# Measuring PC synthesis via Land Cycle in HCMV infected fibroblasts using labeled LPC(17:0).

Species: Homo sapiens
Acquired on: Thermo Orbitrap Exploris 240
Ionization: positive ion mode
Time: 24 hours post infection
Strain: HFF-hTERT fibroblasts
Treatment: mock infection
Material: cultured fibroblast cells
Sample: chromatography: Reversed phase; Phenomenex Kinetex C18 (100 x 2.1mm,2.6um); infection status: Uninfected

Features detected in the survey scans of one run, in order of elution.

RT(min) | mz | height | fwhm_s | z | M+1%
8.26 | 611.5441 | 6.1e5 | 9 | - | -
8.26 | 775.6679 | 6.0e5 | 7 | - | -
8.26 | 575.5033 | 5.1e5 | 9 | 1 | 47
8.26 | 852.6476 | 4.2e5 | 15 | - | -
8.26 | 822.6358 | 4.1e5 | 13 | - | -
8.26 | 842.5642 | 2.2e5 | 5 | 1 | 43
8.26 | 857.6788 | 1.7e5 | 14 | - | -
8.26 | 653.6750 | 1.6e5 | 5 | - | -
8.26 | 738.6411 | 1.4e5 | 9 | - | -
8.26 | 750.5898 | 1.2e5 | 6 | - | -
8.26 | 681.6227 | 1.1e5 | 4 | - | -
8.26 | 719.5410 | 8.4e4 | 7 | - | -
8.27 | 624.2360 | 4.3e5 | 6 | - | -
8.27 | 625.2368 | 3.4e5 | 5 | 1 | 60
8.27 | 877.6392 | 1.5e5 | 7 | - | -
8.27 | 652.5881 | 1.2e5 | 8 | - | -
8.27 | 572.4886 | 1.0e5 | 33 | - | -
8.27 | 699.6640 | 8.9e4 | 4 | - | -
8.28 | 820.5828 | 6.9e5 | 6 | 1 | 57
8.28 | 834.5240 | 1.1e5 | 21 | - | -
8.29 | 792.6712 | 7.3e5 | 5 | 1 | 48
8.29 | 823.6665 | 7.2e5 | 9 | 1 | 43
8.29 | 824.6153 | 6.6e5 | 9 | 1 | 67
8.29 | 1160.8002 | 2.8e5 | 4 | 1 | 44
8.29 | 1138.8193 | 2.5e5 | 5 | 1 | 50
8.29 | 630.6184 | 2.4e5 | 4 | 1 | 63
8.29 | 897.7859 | 2.0e5 | 4 | - | -
8.29 | 876.6708 | 1.9e5 | 4 | 1 | 56
8.29 | 900.6496 | 1.7e5 | 6 | - | -
8.29 | 848.6400 | 1.6e5 | 3 | - | -
8.29 | 871.6214 | 7.4e4 | 4 | - | -
8.30 | 648.6291 | 9.9e4 | 6 | - | -
8.30 | 858.6595 | 7.9e4 | 2 | - | -
8.31 | 878.6419 | 1.1e5 | 5 | - | -
8.31 | 763.5308 | 7.8e4 | 9 | - | -
8.31 | 869.6049 | 7.5e4 | 6 | - | -
8.31 | 1295.3639 | 7.4e4 | 3 | - | -
8.31 | 546.3600 | 7.0e4 | 7 | - | -
8.32 | 757.5936 | 5.2e5 | 8 | - | -
8.32 | 790.5689 | 4.3e5 | 3 | - | -
8.32 | 904.6574 | 4.1e5 | 11 | - | -
8.32 | 608.5275 | 4.1e5 | 7 | 1 | 36
8.32 | 778.5733 | 3.5e5 | 8 | 1 | 54
8.32 | 786.6358 | 2.7e5 | 9 | - | -
8.32 | 750.6269 | 2.4e5 | 11 | 1 | 27
8.32 | 568.5344 | 2.1e5 | 6 | 1 | 36
8.32 | 426.3192 | 1.6e5 | 9 | - | -
8.32 | 891.6601 | 1.2e5 | 13 | - | -
8.32 | 921.6476 | 9.7e4 | 13 | - | -
8.32 | 833.1600 | 9.5e4 | 7 | - | -
8.32 | 673.6504 | 7.6e4 | 4 | - | -
8.33 | 582.5818 | 5.9e5 | 4 | 1 | 47
8.33 | 603.5719 | 5.6e5 | 5 | 1 | 39
8.33 | 687.6660 | 3.8e5 | 6 | 1 | 63
8.33 | 668.6186 | 3.7e5 | 6 | 1 | 50
8.33 | 325.2737 | 3.3e5 | 5 | - | -
8.33 | 640.5877 | 3.2e5 | 6 | 1 | 48
8.33 | 203.0811 | 2.9e5 | 7 | - | -
8.33 | 839.6803 | 2.1e5 | 4 | - | -
8.33 | 726.6398 | 2.0e5 | 4 | - | -
8.33 | 727.6426 | 1.5e5 | 3 | - | -
8.33 | 654.6030 | 1.3e5 | 4 | - | -
8.33 | 581.5138 | 1.2e5 | 5 | - | -
8.33 | 740.6575 | 1.1e5 | 4 | - | -
8.33 | 823.1615 | 9.9e4 | 8 | - | -
8.33 | 464.3733 | 9.4e4 | 17 | - | -
8.33 | 744.6499 | 8.9e4 | 4 | - | -
8.33 | 332.3207 | 8.6e4 | 6 | - | -
8.33 | 610.4100 | 8.0e4 | 14 | - | -
8.33 | 872.6339 | 6.6e4 | 4 | - | -
8.35 | 836.1683 | 2.7e5 | 7 | - | -
8.35 | 971.6411 | 2.1e5 | 8 | 1 | 54
8.35 | 845.6791 | 1.7e5 | 14 | - | -
8.35 | 800.5549 | 9.5e4 | 8 | 1 | 69
8.35 | 311.2580 | 9.3e4 | 6 | - | -
8.36 | 903.6535 | 7.6e5 | 11 | - | -
8.36 | 897.6352 | 2.7e5 | 11 | 1 | 76
8.36 | 851.6383 | 2.3e5 | 8 | - | -
8.36 | 626.5872 | 1.4e5 | 4 | - | -
8.36 | 1172.7999 | 1.4e5 | 3 | 1 | 59
8.36 | 1075.8709 | 1.3e5 | 4 | - | -
8.36 | 647.5025 | 1.2e5 | 7 | - | -
8.36 | 878.6636 | 1.1e5 | 4 | - | -
8.36 | 462.1465 | 7.4e4 | 42 | - | -
8.36 | 420.3192 | 6.9e4 | 6 | - | -
8.37 | 636.5566 | 4.9e5 | 8 | 1 | 47
8.37 | 771.6091 | 2.8e5 | 7 | - | -
8.37 | 1150.8188 | 2.1e5 | 4 | 1 | 61
8.37 | 632.5982 | 1.9e5 | 4 | - | -
8.37 | 920.6444 | 1.9e5 | 10 | - | -
8.37 | 660.5563 | 1.8e5 | 6 | 1 | 55
8.37 | 894.6273 | 1.7e5 | 12 | 1 | 61
8.37 | 619.4701 | 1.6e5 | 6 | - | -
8.37 | 879.6702 | 1.4e5 | 5 | - | -
8.37 | 890.6629 | 1.4e5 | 12 | - | -
8.37 | 644.5973 | 1.3e5 | 8 | - | -
8.37 | 850.6296 | 1.3e5 | 14 | - | -
8.37 | 863.6338 | 1.3e5 | 11 | - | -
8.37 | 479.3195 | 1.3e5 | 24 | - | -
8.37 | 203.0855 | 1.1e5 | 5 | - | -
8.37 | 706.6339 | 1.0e5 | 10 | - | -
8.37 | 503.3561 | 9.8e4 | 7 | - | -
8.37 | 624.6289 | 8.7e4 | 6 | - | -
8.37 | 536.4004 | 8.0e4 | 8 | - | -
8.37 | 680.5220 | 7.4e4 | 13 | - | -
8.37 | 966.6274 | 6.1e4 | 4 | - | -
8.38 | 720.6504 | 3.0e5 | 6 | 1 | 47
8.38 | 893.6262 | 1.7e5 | 8 | - | -
8.38 | 887.8031 | 1.6e5 | 3 | - | -
8.38 | 426.8208 | 1.2e5 | 6 | - | -
8.38 | 793.5937 | 8.4e4 | 6 | - | -
8.39 | 809.6720 | 6.3e5 | 14 | - | -
8.39 | 641.5118 | 2.4e5 | 8 | 1 | 52
8.39 | 777.5490 | 7.0e4 | 4 | - | -
8.40 | 641.5464 | 2.8e5 | 7 | - | -
8.40 | 858.6814 | 1.4e5 | 6 | - | -
8.40 | 596.5968 | 9.5e4 | 4 | - | -
8.40 | 1199.9968 | 8.6e4 | 3 | - | -
8.40 | 1033.6121 | 7.8e4 | 4 | - | -
8.41 | 576.5714 | 6.1e5 | 4 | 1 | 36
8.41 | 398.3347 | 4.3e5 | 13 | 1 | 16
8.41 | 635.4649 | 4.0e5 | 5 | 1 | 36
8.41 | 594.5822 | 3.7e5 | 4 | 1 | 51
8.41 | 601.5206 | 2.4e5 | 7 | 1 | 38
8.41 | 1000.7662 | 2.4e5 | 5 | 1 | 55
8.41 | 1215.9921 | 2.0e5 | 3 | 1 | 74
8.41 | 696.6145 | 1.8e5 | 6 | 1 | 57
8.41 | 1022.7475 | 1.5e5 | 4 | 1 | 63
8.41 | 616.5634 | 1.4e5 | 4 | - | -
8.41 | 687.4780 | 1.4e5 | 4 | - | -
8.41 | 965.6251 | 1.2e5 | 11 | - | -
8.41 | 695.7027 | 1.1e5 | 4 | - | -
8.41 | 834.5983 | 1.1e5 | 12 | - | -
8.41 | 617.5670 | 9.2e4 | 3 | - | -
8.41 | 693.5639 | 9.0e4 | 3 | - | -
8.42 | 597.5087 | 2.2e5 | 5 | - | -
8.42 | 537.1660 | 8.3e4 | 26 | - | -
8.42 | 828.5871 | 8.1e4 | 5 | - | -
8.42 | 816.5745 | 7.2e4 | 5 | - | -
8.43 | 636.5919 | 2.7e5 | 6 | 1 | 58
8.43 | 806.6065 | 2.0e5 | 8 | 1 | 65
8.43 | 634.5427 | 1.4e5 | 8 | - | -
8.43 | 830.7077 | 1.1e5 | 4 | - | -
8.43 | 537.5354 | 8.4e4 | 11 | - | -
8.43 | 835.2389 | 7.3e4 | 4 | - | -
8.44 | 744.5902 | 7.2e5 | 8 | 1 | 45
8.44 | 824.6518 | 3.5e5 | 13 | 1 | 53
8.44 | 650.6449 | 1.2e5 | 2 | - | -
8.44 | 666.6028 | 1.2e5 | 4 | - | -
8.44 | 341.2687 | 1.0e5 | 13 | - | -
8.44 | 797.6698 | 8.5e4 | 9 | - | -
8.44 | 836.5422 | 7.9e4 | 17 | - | -
8.45 | 866.6631 | 7.6e5 | 13 | 1 | 51
8.45 | 589.5192 | 4.5e5 | 6 | 1 | 47
8.45 | 795.6632 | 4.4e5 | 11 | - | -
8.45 | 780.6712 | 3.2e5 | 5 | 1 | 50
8.45 | 899.8022 | 2.9e5 | 4 | 1 | 70
8.45 | 766.5743 | 2.6e5 | 8 | 1 | 46
8.45 | 596.5273 | 2.4e5 | 4 | - | -
8.45 | 913.8177 | 2.3e5 | 4 | 1 | 49
8.45 | 556.5344 | 1.4e5 | 5 | - | -
8.45 | 713.6812 | 1.4e5 | 8 | - | -
8.45 | 560.4792 | 1.2e5 | 23 | - | -
8.45 | 888.6466 | 1.2e5 | 6 | - | -
8.45 | 788.5517 | 1.0e5 | 8 | - | -
8.45 | 752.6574 | 9.7e4 | 6 | - | -
8.45 | 299.0618 | 8.7e4 | 16 | - | -
8.45 | 299.2581 | 7.7e4 | 3 | - | -
8.45 | 393.2907 | 7.3e4 | 24 | - | -
8.46 | 313.2737 | 8.1e5 | 4 | 1 | 23
8.46 | 712.6453 | 8.1e5 | 6 | 1 | 54
8.46 | 481.4251 | 4.4e5 | 5 | 1 | 34
8.46 | 629.5877 | 2.9e5 | 8 | 1 | 44
8.46 | 675.6660 | 1.8e5 | 4 | - | -
8.46 | 569.5139 | 1.8e5 | 4 | - | -
8.46 | 861.6798 | 1.5e5 | 9 | - | -
8.46 | 635.5028 | 1.3e5 | 3 | - | -
8.46 | 618.6180 | 9.1e4 | 4 | - | -
8.46 | 660.4881 | 8.8e4 | 9 | - | -
8.46 | 221.1172 | 8.1e4 | 48 | - | -
8.46 | 694.5385 | 7.4e4 | 47 | - | -
8.46 | 377.1959 | 6.4e4 | 5 | - | -
8.47 | 656.6181 | 3.9e5 | 5 | 1 | 46
8.47 | 822.5993 | 3.0e5 | 7 | 1 | 53
8.47 | 628.5867 | 2.4e5 | 6 | - | -
8.47 | 669.5785 | 1.3e5 | 5 | - | -
8.47 | 630.5477 | 1.2e5 | 3 | - | -
8.47 | 454.3737 | 5.9e4 | 5 | - | -
8.48 | 790.5596 | 4.1e5 | 28 | - | -
8.48 | 811.6669 | 3.3e5 | 10 | 1 | 39
8.48 | 721.7187 | 3.1e5 | 6 | 1 | 42
8.48 | 607.4700 | 1.6e5 | 5 | - | -
8.48 | 653.5876 | 1.4e5 | 4 | - | -
8.48 | 663.4956 | 1.2e5 | 5 | - | -
8.48 | 844.5797 | 1.2e5 | 6 | - | -
8.48 | 747.7153 | 1.0e5 | 4 | - | -
8.48 | 678.6396 | 9.7e4 | 4 | - | -
8.48 | 409.1621 | 9.1e4 | 8 | - | -
8.49 | 648.5556 | 2.0e5 | 4 | - | -
8.49 | 796.6663 | 2.0e5 | 13 | - | -
8.49 | 862.6857 | 9.6e4 | 8 | - | -
8.49 | 653.5119 | 9.4e4 | 4 | - | -
8.49 | 659.4832 | 9.0e4 | 4 | - | -
8.50 | 732.6497 | 1.1e5 | 4 | - | -
8.51 | 551.5511 | 3.7e5 | 4 | 1 | 40
8.51 | 854.6635 | 3.6e5 | 15 | - | -
8.51 | 652.6718 | 1.7e5 | 4 | - | -
8.51 | 925.8179 | 1.3e5 | 3 | 1 | 51
8.51 | 806.6871 | 1.2e5 | 4 | - | -
8.51 | 604.5939 | 1.1e5 | 5 | - | -
8.51 | 579.5343 | 8.1e4 | 4 | - | -
8.51 | 976.7651 | 7.1e4 | 3 | - | -
8.51 | 899.6527 | 6.8e4 | 6 | - | -
8.51 | 366.3730 | 6.2e4 | 5 | - | -
8.52 | 763.7291 | 5.1e5 | 4 | 1 | 56
8.52 | 749.7139 | 1.4e5 | 3 | - | -
8.52 | 380.3523 | 1.3e5 | 8 | - | -
8.52 | 448.2695 | 8.7e4 | 16 | - | -
8.53 | 782.6061 | 6.3e5 | 9 | 1 | 59
8.53 | 838.6851 | 5.6e5 | 8 | - | -
8.53 | 804.5885 | 2.8e5 | 8 | 1 | 57
8.53 | 684.5900 | 2.2e5 | 6 | 1 | 53
8.53 | 648.6286 | 1.4e5 | 4 | - | -
8.53 | 440.3582 | 7.2e4 | 6 | - | -
8.54 | 823.6645 | 5.2e5 | 8 | 1 | 35
8.54 | 756.6351 | 1.5e5 | 6 | 1 | 51
8.54 | 827.5735 | 6.4e4 | 4 | - | -
8.55 | 641.5880 | 1.0e5 | 4 | - | -
8.55 | 799.6702 | 1.0e5 | 9 | - | -
8.55 | 646.5434 | 8.3e4 | 3 | - | -
8.56 | 818.7083 | 2.2e5 | 8 | - | -
8.56 | 685.4989 | 1.4e5 | 5 | 1 | 67
8.56 | 792.5900 | 1.3e5 | 7 | 1 | 61
8.56 | 659.6346 | 1.1e5 | 4 | - | -
8.56 | 616.5810 | 6.9e4 | 4 | - | -
8.56 | 816.5787 | 6.4e4 | 9 | - | -
8.56 | 666.5501 | 5.6e4 | 3 | - | -
8.57 | 582.5503 | 7.4e5 | 4 | 1 | 44
8.57 | 339.2894 | 7.3e5 | 5 | 1 | 23
8.57 | 654.6034 | 6.6e5 | 4 | 1 | 41
8.57 | 740.6576 | 6.6e5 | 4 | 1 | 47
8.57 | 596.5977 | 4.9e5 | 4 | 1 | 40
8.57 | 800.6522 | 4.2e5 | 17 | 1 | 51
8.57 | 325.2737 | 3.7e5 | 4 | 1 | 20
8.57 | 595.5298 | 3.4e5 | 4 | 1 | 45
8.57 | 633.4858 | 3.3e5 | 5 | 1 | 43
8.57 | 754.6725 | 3.0e5 | 3 | 1 | 55
8.57 | 332.3208 | 3.0e5 | 4 | 1 | 34
8.57 | 661.5185 | 2.4e5 | 4 | 1 | 44
8.57 | 656.5629 | 2.4e5 | 4 | 1 | 37
8.57 | 687.6660 | 2.4e5 | 3 | 1 | 42
8.57 | 1212.0337 | 2.4e5 | 4 | 1 | 104
8.57 | 855.6665 | 2.3e5 | 12 | - | -
8.57 | 330.3051 | 2.2e5 | 4 | - | -
8.57 | 859.6950 | 1.9e5 | 13 | - | -
8.57 | 668.6189 | 1.9e5 | 6 | 1 | 49
8.57 | 1164.8344 | 1.7e5 | 4 | 1 | 44
8.57 | 848.6528 | 1.4e5 | 16 | - | -
8.57 | 1186.8161 | 1.3e5 | 4 | - | -
8.57 | 739.6613 | 1.2e5 | 4 | - | -
8.57 | 1217.0648 | 1.1e5 | 3 | 1 | 85
8.57 | 745.6890 | 1.0e5 | 4 | 1 | 57
8.57 | 782.7045 | 1.0e5 | 4 | - | -
8.57 | 638.5170 | 8.9e4 | 3 | - | -
8.57 | 988.7662 | 8.7e4 | 3 | - | -
8.57 | 826.5692 | 8.6e4 | 9 | - | -
8.57 | 917.6712 | 8.1e4 | 8 | - | -
8.57 | 784.6652 | 7.8e4 | 6 | - | -
8.57 | 754.5738 | 6.1e4 | 4 | - | -
8.57 | 733.5935 | 5.8e4 | 4 | - | -
8.59 | 849.6820 | 3.6e5 | 9 | 1 | 60
8.59 | 892.6798 | 1.4e5 | 20 | - | -
8.59 | 808.6213 | 1.2e5 | 8 | - | -
8.59 | 813.5451 | 9.3e4 | 6 | - | -
8.59 | 1263.1189 | 8.1e4 | 3 | 1 | 122
8.59 | 835.2400 | 5.9e4 | 11 | - | -
8.60 | 773.7309 | 2.4e5 | 5 | 1 | 55
8.60 | 901.8181 | 1.3e5 | 4 | - | -
8.60 | 673.6131 | 8.4e4 | 6 | - | -
8.60 | 640.6240 | 8.1e4 | 5 | - | -
8.60 | 553.5190 | 7.4e4 | 6 | - | -
8.60 | 772.7341 | 6.8e4 | 3 | - | -
8.60 | 610.4103 | 5.6e4 | 8 | - | -
8.61 | 694.5931 | 9.6e4 | 3 | 1 | 52
8.61 | 535.5083 | 7.8e4 | 6 | - | -
8.61 | 575.5014 | 7.3e4 | 8 | - | -
8.61 | 447.3467 | 5.5e4 | 14 | - | -
8.62 | 733.7182 | 1.4e5 | 4 | 1 | 61
8.62 | 865.6498 | 7.2e4 | 14 | - | -
8.62 | 660.4895 | 6.1e4 | 3 | - | -
8.63 | 765.6436 | 9.3e4 | 25 | - | -
8.63 | 812.6501 | 7.6e4 | 6 | - | -
8.63 | 723.7340 | 7.6e4 | 3 | - | -
8.63 | 809.6241 | 5.8e4 | 8 | - | -
8.64 | 622.6134 | 4.6e5 | 5 | 1 | 46
8.64 | 780.5888 | 2.8e5 | 6 | 1 | 43
8.64 | 590.5872 | 2.8e5 | 5 | 1 | 43
8.64 | 630.5792 | 1.0e5 | 3 | - | -
8.64 | 644.5963 | 9.2e4 | 3 | - | -
8.64 | 848.6140 | 8.6e4 | 6 | - | -
8.64 | 799.6033 | 5.6e4 | 4 | - | -
8.65 | 802.5700 | 1.0e5 | 6 | - | -
8.65 | 618.5459 | 7.8e4 | 4 | - | -
8.65 | 648.5583 | 7.1e4 | 7 | - | -
8.66 | 826.7135 | 5.4e5 | 4 | - | -
8.66 | 848.6960 | 5.3e5 | 6 | - | -
8.66 | 608.5980 | 2.1e5 | 4 | 1 | 55
8.66 | 441.2977 | 5.6e4 | 6 | - | -
8.67 | 758.6062 | 6.9e5 | 7 | 1 | 46
8.67 | 794.6863 | 6.4e5 | 4 | 1 | 54
8.67 | 913.8179 | 5.8e5 | 4 | 1 | 68
8.67 | 708.6502 | 2.7e5 | 6 | 1 | 63
8.67 | 847.6952 | 2.3e5 | 11 | - | -
8.67 | 523.5085 | 1.9e5 | 4 | 1 | 36
8.67 | 823.6644 | 1.8e5 | 4 | - | -
8.67 | 878.6877 | 1.7e5 | 5 | 1 | 63
8.67 | 632.6338 | 1.7e5 | 4 | 1 | 57
8.67 | 710.7145 | 1.7e5 | 3 | - | -
8.67 | 666.6398 | 1.6e5 | 4 | - | -
8.67 | 782.6500 | 1.5e5 | 6 | 1 | 45
8.67 | 766.6741 | 1.4e5 | 4 | 1 | 63
8.67 | 902.6669 | 1.4e5 | 4 | - | -
8.67 | 727.6969 | 1.1e5 | 3 | - | -
8.67 | 899.8018 | 1.1e5 | 4 | 1 | 53
8.67 | 866.7444 | 1.1e5 | 4 | - | -
8.67 | 541.5189 | 1.0e5 | 4 | - | -
8.67 | 537.5354 | 9.5e4 | 15 | - | -
8.67 | 659.5015 | 8.9e4 | 6 | - | -
8.67 | 686.5727 | 8.3e4 | 4 | - | -
8.67 | 856.7049 | 8.0e4 | 3 | - | -
8.67 | 766.5807 | 8.0e4 | 9 | - | -
8.67 | 780.6876 | 8.0e4 | 3 | - | -
8.67 | 642.6391 | 7.9e4 | 4 | - | -
8.67 | 1001.6572 | 7.8e4 | 4 | - | -
8.67 | 665.4605 | 6.5e4 | 15 | - | -
8.68 | 689.6815 | 6.0e5 | 4 | 1 | 45
8.68 | 643.6049 | 3.6e5 | 5 | 1 | 31
8.68 | 680.6195 | 1.8e5 | 5 | 1 | 61
8.68 | 563.5009 | 1.7e5 | 4 | - | -
8.68 | 675.6660 | 9.7e4 | 3 | - | -
8.68 | 621.5449 | 9.6e4 | 5 | - | -
8.68 | 734.6655 | 6.9e4 | 6 | - | -
8.68 | 687.5743 | 6.7e4 | 3 | - | -
8.68 | 871.7710 | 6.5e4 | 3 | - | -
8.68 | 424.2178 | 6.0e4 | 20 | - | -
8.69 | 610.5429 | 6.2e5 | 4 | 1 | 47
8.69 | 570.5502 | 5.5e5 | 4 | 1 | 45
8.69 | 893.6822 | 1.0e5 | 18 | - | -
8.69 | 1193.0643 | 1.0e5 | 3 | - | -
8.69 | 733.6898 | 6.9e4 | 3 | - | -
8.70 | 698.2552 | 7.0e5 | 5 | 1 | 68
8.70 | 603.5348 | 6.5e5 | 6 | 1 | 49
8.70 | 1188.0334 | 4.9e5 | 4 | 1 | 80
8.70 | 583.5296 | 3.6e5 | 4 | 1 | 46
8.70 | 621.4849 | 3.4e5 | 4 | 1 | 47
8.70 | 644.5622 | 2.7e5 | 4 | 1 | 46
8.70 | 673.4990 | 2.4e5 | 4 | 1 | 67
8.70 | 520.5090 | 2.2e5 | 4 | 1 | 37
8.70 | 318.3052 | 1.8e5 | 4 | - | -
8.70 | 1226.0490 | 1.2e5 | 4 | 1 | 87
8.70 | 686.6127 | 1.0e5 | 4 | - | -
8.70 | 761.7303 | 9.4e4 | 4 | - | -
8.70 | 995.7880 | 8.0e4 | 3 | - | -
8.70 | 658.5791 | 6.9e4 | 3 | - | -
8.70 | 1184.0823 | 6.3e4 | 3 | - | -
8.71 | 728.6572 | 5.9e5 | 5 | 1 | 52
8.71 | 642.6024 | 5.9e5 | 4 | - | -
8.71 | 730.6136 | 5.6e5 | 4 | 1 | 55
8.71 | 860.6965 | 5.0e5 | 5 | 1 | 47
8.71 | 656.5954 | 4.1e5 | 4 | 1 | 49
8.71 | 735.7341 | 3.6e5 | 4 | 1 | 61
8.71 | 742.6724 | 3.2e5 | 4 | 1 | 47
8.71 | 649.5186 | 3.0e5 | 5 | 1 | 40
8.71 | 656.6187 | 2.1e5 | 4 | 1 | 44
8.71 | 721.7188 | 1.3e5 | 3 | - | -
8.71 | 692.6552 | 1.3e5 | 4 | - | -
8.71 | 806.6033 | 1.1e5 | 7 | - | -
8.71 | 770.7047 | 1.1e5 | 4 | - | -
8.71 | 714.6417 | 1.0e5 | 4 | - | -
8.71 | 680.7033 | 1.0e5 | 4 | - | -
8.71 | 772.6651 | 9.9e4 | 3 | - | -
8.71 | 732.6490 | 9.0e4 | 4 | - | -
8.71 | 851.6694 | 8.1e4 | 8 | - | -
8.71 | 464.3734 | 7.6e4 | 15 | - | -
8.71 | 713.6478 | 6.5e4 | 9 | - | -
8.71 | 810.6810 | 6.0e4 | 9 | - | -
8.72 | 662.5720 | 4.9e5 | 4 | 1 | 47
8.72 | 838.7139 | 4.5e5 | 4 | 1 | 48
8.72 | 694.7186 | 3.5e5 | 3 | 1 | 40
8.72 | 784.6215 | 3.2e5 | 8 | 1 | 53
8.72 | 746.6659 | 2.9e5 | 4 | 1 | 54
8.72 | 825.6836 | 2.1e5 | 9 | - | -
8.72 | 788.6500 | 1.1e5 | 11 | - | -
8.72 | 892.7600 | 7.5e4 | 6 | - | -
8.72 | 853.7147 | 6.8e4 | 11 | - | -
8.72 | 846.6822 | 6.6e4 | 10 | - | -
8.73 | 667.5272 | 2.4e5 | 6 | 1 | 51
8.75 | 850.6659 | 1.5e5 | 19 | - | -
8.75 | 807.6086 | 6.7e4 | 7 | - | -
8.76 | 852.7031 | 1.1e5 | 8 | - | -
